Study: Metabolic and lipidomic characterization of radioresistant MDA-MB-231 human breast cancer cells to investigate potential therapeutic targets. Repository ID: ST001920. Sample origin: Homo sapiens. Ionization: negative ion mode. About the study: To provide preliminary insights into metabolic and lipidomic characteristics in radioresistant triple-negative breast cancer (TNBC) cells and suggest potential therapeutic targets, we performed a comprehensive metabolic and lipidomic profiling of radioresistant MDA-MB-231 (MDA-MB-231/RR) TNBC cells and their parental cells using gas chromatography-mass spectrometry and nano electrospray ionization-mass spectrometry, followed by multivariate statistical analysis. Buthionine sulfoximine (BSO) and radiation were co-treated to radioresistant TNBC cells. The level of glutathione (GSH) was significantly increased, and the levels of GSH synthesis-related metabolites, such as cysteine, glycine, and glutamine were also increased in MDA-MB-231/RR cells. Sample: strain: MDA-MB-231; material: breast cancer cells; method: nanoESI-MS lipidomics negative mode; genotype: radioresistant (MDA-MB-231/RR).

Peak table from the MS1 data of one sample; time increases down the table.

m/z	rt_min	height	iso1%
883.6	0.58	3.3e3	-
1042.6	0.58	3.3e3	-
764.5	0.58	3.0e3	-
837.4	0.58	3.0e3	-
509.1	0.59	6.1e3	-
632.9	0.59	4.6e3	-
761.8	0.59	4.6e3	-
863.6	0.59	4.5e3	-
626.0	0.59	2.7e3	-
806.2	0.59	4.3e3	-
790.7	0.59	4.1e3	-
618.2	0.59	2.7e3	-
559.6	0.59	5.1e3	-
719.6	0.59	4.8e3	-
510.7	0.59	4.5e3	-
592.6	0.59	4.0e3	-
642.1	0.59	3.2e3	-
819.8	0.59	3.0e3	-
810.0	0.59	2.9e3	-
591.7	0.59	2.9e3	-
534.6	0.59	7.3e3	-
761.3	0.59	6.3e3	-
558.3	0.59	6.0e3	-
1061.3	0.59	3.5e3	-
550.1	0.59	4.6e3	-
750.7	0.59	4.4e3	-
835.2	0.59	3.3e3	-
635.0	0.59	3.1e3	-
624.0	0.59	2.7e3	-
538.5	0.60	4.9e3	-
774.5	0.60	4.0e3	-
615.0	0.60	3.7e3	-
599.4	0.60	3.0e3	-
1062.0	0.60	2.9e3	-
1110.5	0.60	2.7e3	70
556.8	0.60	6.2e3	-
576.0	0.60	4.9e3	-
577.1	0.60	3.6e3	-
861.6	0.60	3.5e3	-
887.0	0.60	3.2e3	-
792.3	0.60	2.7e3	-
607.0	0.60	6.7e3	-
612.9	0.60	6.0e3	-
538.4	0.60	5.2e3	-
758.6	0.60	3.6e3	-
722.5	0.60	3.5e3	-
635.0	0.60	3.4e3	-
716.6	0.60	3.2e3	45
744.6	0.60	2.7e3	-
566.5	0.60	6.5e3	-
632.0	0.60	3.9e3	-
1012.6	0.60	3.5e3	63
598.6	0.60	2.7e3	-
580.2	0.61	5.1e3	-
1040.5	0.61	4.6e3	-
588.9	0.61	4.0e3	-
834.2	0.61	3.9e3	-
833.5	0.61	3.8e3	-
1062.6	0.61	3.7e3	-
838.4	0.61	3.2e3	-
549.0	0.61	3.1e3	-
636.7	0.61	2.8e3	-
887.5	0.61	6.7e3	-
558.6	0.61	6.2e3	-
759.4	0.61	4.9e3	-
1031.5	0.61	2.8e3	69
560.1	0.61	5.7e3	-
614.4	0.61	3.4e3	-
810.4	0.61	4.7e3	-
749.6	0.61	4.3e3	-
835.5	0.61	4.1e3	83
844.4	0.61	3.3e3	-
775.8	0.61	3.0e3	-
1042.5	0.61	2.8e3	-
587.8	0.62	6.9e3	-
762.4	0.62	4.1e3	-
1039.5	0.62	3.0e3	-
578.0	0.62	6.7e3	-
590.0	0.62	5.7e3	-
596.2	0.62	6.4e3	-
568.1	0.62	5.4e3	-
758.2	0.62	4.6e3	-
593.5	0.62	3.4e3	-
757.6	0.62	3.1e3	-
759.8	0.62	7.2e3	-
612.1	0.62	6.2e3	-
595.2	0.62	5.5e3	-
557.1	0.62	5.4e3	-
831.4	0.62	3.6e3	-
750.8	0.62	3.0e3	-
577.4	0.62	2.8e3	-
567.1	0.63	7.3e3	-
1064.4	0.63	4.0e3	-
554.9	0.63	2.7e3	-
624.1	0.63	2.7e3	-
631.2	0.63	3.9e3	-
1062.2	0.63	3.1e3	-
865.5	0.63	3.1e3	-
719.6	0.63	4.9e3	-
605.0	0.63	3.3e3	-
834.9	0.63	3.0e3	-
812.6	0.63	3.0e3	-
819.4	0.63	4.7e3	-
831.9	0.63	4.1e3	-
577.0	0.63	3.9e3	-
540.1	0.63	3.9e3	-
888.6	0.63	3.8e3	-
837.6	0.63	2.9e3	63
552.1	0.63	4.3e3	-
774.5	0.63	3.7e3	-
579.1	0.63	3.7e3	-
776.6	0.63	3.1e3	-
775.3	0.63	3.1e3	-
533.1	0.63	3.0e3	-
575.3	0.63	3.0e3	-
511.4	0.64	4.0e3	-
595.8	0.64	3.8e3	-
628.3	0.64	2.7e3	-
836.3	0.64	3.9e3	-
718.3	0.64	3.9e3	-
552.1	0.64	3.9e3	-
549.3	0.64	3.1e3	-
742.5	0.64	2.9e3	-
716.5	0.64	2.8e3	-
721.7	0.64	2.7e3	-
536.3	0.64	7.1e3	-
596.5	0.64	4.9e3	-
591.8	0.64	3.9e3	-
551.1	0.64	3.9e3	-
832.4	0.64	3.6e3	-
861.8	0.64	2.9e3	-
744.6	0.64	2.8e3	-
534.6	0.64	6.5e3	-
597.2	0.64	4.1e3	-
632.5	0.64	4.0e3	-
820.4	0.64	3.8e3	-
764.4	0.64	3.0e3	-
720.6	0.64	2.8e3	-
1068.5	0.64	2.8e3	-
583.9	0.65	6.5e3	-
808.8	0.65	5.7e3	70
818.4	0.65	5.7e3	70
863.6	0.65	5.1e3	80
511.2	0.65	4.9e3	-
613.3	0.65	4.8e3	-
566.8	0.65	4.4e3	-
630.5	0.65	3.6e3	-
721.5	0.65	3.4e3	-
636.4	0.65	2.7e3	-
618.5	0.65	2.7e3	-
609.6	0.65	5.1e3	-
758.1	0.65	4.8e3	-
567.3	0.65	4.7e3	-
804.7	0.65	2.9e3	-
1060.0	0.65	2.8e3	-
773.7	0.65	2.8e3	-
1066.4	0.65	4.6e3	-
776.5	0.65	4.3e3	-
750.5	0.65	4.0e3	-
806.0	0.65	4.0e3	-
831.8	0.65	3.8e3	-
805.6	0.65	3.7e3	-
598.0	0.65	3.6e3	-
548.2	0.65	3.3e3	-
1038.4	0.65	3.3e3	-
630.4	0.65	3.0e3	-
553.2	0.65	2.7e3	-
509.0	0.65	6.0e3	-
577.6	0.65	5.1e3	-
607.2	0.65	4.8e3	-
888.6	0.65	3.5e3	-
1014.4	0.65	3.3e3	-
549.6	0.65	3.2e3	-
512.1	0.65	3.0e3	-
587.9	0.65	5.9e3	-
510.9	0.65	5.0e3	-
785.0	0.65	5.0e3	-
761.7	0.65	4.3e3	-
595.5	0.65	4.1e3	-
576.4	0.66	4.0e3	-
551.4	0.66	3.7e3	-
599.6	0.66	3.3e3	-
844.3	0.66	3.2e3	-
1042.4	0.66	2.8e3	-
616.0	0.66	5.5e3	-
818.5	0.66	4.7e3	-
834.3	0.66	3.9e3	-
566.4	0.66	7.0e3	-
807.0	0.66	5.4e3	-
510.1	0.66	3.0e3	-
636.8	0.66	3.0e3	-
595.2	0.66	5.7e3	-
560.0	0.66	5.5e3	-
593.5	0.66	3.8e3	-
836.6	0.66	3.7e3	-
597.0	0.66	3.2e3	-
592.1	0.66	5.4e3	-
613.9	0.66	4.5e3	-
549.0	0.66	3.6e3	-
721.6	0.66	3.4e3	-
1014.5	0.66	3.0e3	83
605.2	0.66	3.0e3	-
598.9	0.66	2.9e3	-
599.9	0.67	3.9e3	-
774.4	0.67	3.5e3	-
512.0	0.67	3.1e3	-
656.0	0.67	2.9e3	-
557.3	0.67	4.2e3	-
746.6	0.67	3.5e3	-
576.0	0.67	5.2e3	-
888.5	0.67	4.2e3	-
1067.1	0.67	3.5e3	-
766.9	0.67	3.3e3	-
1064.5	0.67	3.2e3	-
626.3	0.67	3.0e3	-
588.5	0.67	3.0e3	-
808.8	0.67	6.3e3	-
606.3	0.67	5.2e3	-
835.5	0.67	4.8e3	-
864.6	0.67	3.3e3	-
666.1	0.67	3.1e3	-
1070.2	0.67	2.7e3	61
640.8	0.67	2.7e3	-
785.1	0.67	6.7e3	-
539.4	0.67	4.8e3	-
550.1	0.67	4.4e3	-
773.5	0.67	3.8e3	-
641.1	0.67	3.1e3	-
1060.5	0.67	2.7e3	-
509.1	0.68	5.2e3	-
590.3	0.68	5.2e3	-
775.7	0.68	4.2e3	-
1040.6	0.68	4.2e3	-
818.0	0.68	3.4e3	-
745.6	0.68	3.3e3	-
633.4	0.68	3.2e3	-
1030.2	0.68	2.9e3	-
790.3	0.68	5.6e3	-
616.7	0.68	3.4e3	-
790.2	0.68	5.2e3	-
783.9	0.68	4.4e3	-
598.0	0.68	4.3e3	-
631.5	0.68	3.4e3	-
1037.8	0.68	3.0e3	-
717.6	0.68	2.7e3	-
887.6	0.68	6.6e3	-
1065.7	0.68	4.7e3	-
633.0	0.68	4.5e3	-
630.9	0.68	3.9e3	-
557.8	0.68	3.7e3	-
1067.3	0.68	3.5e3	-
832.7	0.68	3.2e3	-
764.6	0.68	2.9e3	-
1037.8	0.68	2.8e3	-
539.1	0.69	6.6e3	-
567.1	0.69	4.5e3	-
776.6	0.69	3.5e3	-
568.4	0.69	3.4e3	-
579.7	0.69	3.2e3	-
576.9	0.69	2.9e3	-
1042.9	0.69	2.8e3	-
1069.4	0.69	2.7e3	-
606.5	0.69	5.5e3	-
613.0	0.69	5.5e3	-
580.1	0.69	4.8e3	-
744.6	0.69	3.4e3	-
777.6	0.69	3.1e3	-
861.5	0.69	3.0e3	-
805.0	0.69	2.9e3	-
555.0	0.69	2.7e3	-
1012.5	0.69	2.7e3	-
606.9	0.69	7.0e3	-
567.1	0.69	4.7e3	-
556.6	0.69	4.6e3	-
835.1	0.69	2.9e3	-
636.9	0.69	2.9e3	-
611.7	0.69	6.0e3	-
819.6	0.69	5.0e3	-
632.1	0.69	4.1e3	-
593.1	0.69	3.5e3	-
1068.2	0.69	3.3e3	-
1065.6	0.69	2.8e3	-
582.1	0.69	4.6e3	-
835.6	0.69	4.4e3	-
612.6	0.69	4.3e3	-
805.4	0.69	4.1e3	-
861.6	0.69	2.7e3	-
596.0	0.70	5.8e3	-
558.2	0.70	5.6e3	-
758.2	0.70	4.7e3	-
549.3	0.70	3.4e3	-
1062.8	0.70	3.1e3	-
1012.7	0.70	3.1e3	-
626.0	0.70	2.9e3	-
816.3	0.70	2.7e3	-
556.9	0.70	6.1e3	-
535.6	0.70	5.7e3	-
538.2	0.70	5.7e3	-
863.6	0.70	4.9e3	-
588.9	0.70	4.1e3	-
757.7	0.70	4.0e3	-
560.4	0.70	3.9e3	-
576.8	0.70	3.2e3	-
716.6	0.70	3.2e3	-
776.4	0.70	2.8e3	-
722.5	0.70	4.6e3	-
593.5	0.70	4.4e3	-
618.1	0.70	3.6e3	-
605.9	0.70	3.2e3	-
837.5	0.70	3.1e3	-
831.4	0.70	3.0e3	-
838.5	0.70	2.8e3	-
766.5	0.70	5.2e3	-
540.2	0.70	3.8e3	-
640.0	0.70	3.2e3	-
599.9	0.70	2.9e3	-
721.8	0.70	2.7e3	-
614.1	0.70	5.4e3	-
819.4	0.70	4.9e3	-
810.3	0.70	4.2e3	-
776.7	0.71	3.7e3	-
512.2	0.71	2.7e3	-
785.1	0.71	6.0e3	-
748.4	0.71	5.4e3	53
607.5	0.71	4.2e3	-
591.6	0.71	3.9e3	-
616.4	0.71	3.7e3	-
766.6	0.71	3.6e3	65
836.6	0.71	3.1e3	-
1039.0	0.71	3.0e3	-
508.2	0.71	2.7e3	-
612.3	0.71	6.4e3	-
746.6	0.71	4.2e3	-
834.0	0.71	4.2e3	-
634.2	0.71	3.4e3	-
775.7	0.71	3.4e3	-
631.4	0.71	3.2e3	-
533.4	0.71	2.9e3	-
792.6	0.71	2.9e3	72
642.0	0.71	2.9e3	65
575.7	0.71	3.6e3	-
1014.7	0.71	3.2e3	88
1063.7	0.71	3.1e3	97
775.4	0.72	4.1e3	-
642.2	0.72	3.3e3	56
790.7	0.72	3.2e3	-
1068.5	0.72	3.1e3	-
761.3	0.72	6.2e3	-
568.2	0.72	5.3e3	-
633.0	0.72	4.3e3	-
630.9	0.72	4.2e3	-
721.5	0.72	3.9e3	-
819.7	0.72	3.6e3	-
617.1	0.72	3.6e3	-
745.6	0.72	3.5e3	-
833.6	0.72	3.4e3	-
1088.4	0.72	3.1e3	-
1030.5	0.72	3.1e3	-
718.5	0.72	6.0e3	-
508.9	0.72	5.6e3	-
883.5	0.72	3.1e3	-
791.4	0.72	3.0e3	-
614.6	0.72	2.9e3	-
744.6	0.72	2.8e3	-
719.5	0.72	4.9e3	-
784.1	0.72	4.2e3	-
888.6	0.72	3.5e3	-
592.1	0.72	5.7e3	-
600.1	0.72	4.1e3	-
1067.5	0.72	3.7e3	-
1062.6	0.72	3.6e3	-
666.2	0.72	3.4e3	-
776.5	0.72	3.4e3	-
640.0	0.72	2.9e3	-
1044.7	0.72	2.7e3	59
579.1	0.73	5.2e3	-
566.8	0.73	4.5e3	-
560.1	0.73	4.0e3	-
595.6	0.73	3.0e3	-
634.6	0.73	2.7e3	-
587.5	0.73	6.0e3	-
790.4	0.73	5.3e3	-
588.9	0.73	5.1e3	-
598.1	0.73	3.8e3	-
864.5	0.73	3.6e3	63
1036.8	0.73	3.1e3	-
773.7	0.73	3.1e3	76
607.9	0.73	5.1e3	-
1066.0	0.73	3.1e3	-
1059.7	0.73	3.0e3	-
1037.4	0.73	2.8e3	-
1088.3	0.73	2.8e3	-
720.5	0.73	2.7e3	-
616.0	0.73	6.4e3	-
835.5	0.73	4.2e3	-
774.5	0.73	4.1e3	-
576.4	0.73	3.2e3	-
589.6	0.73	3.2e3	-
630.1	0.73	3.6e3	-
1041.7	0.73	2.9e3	-
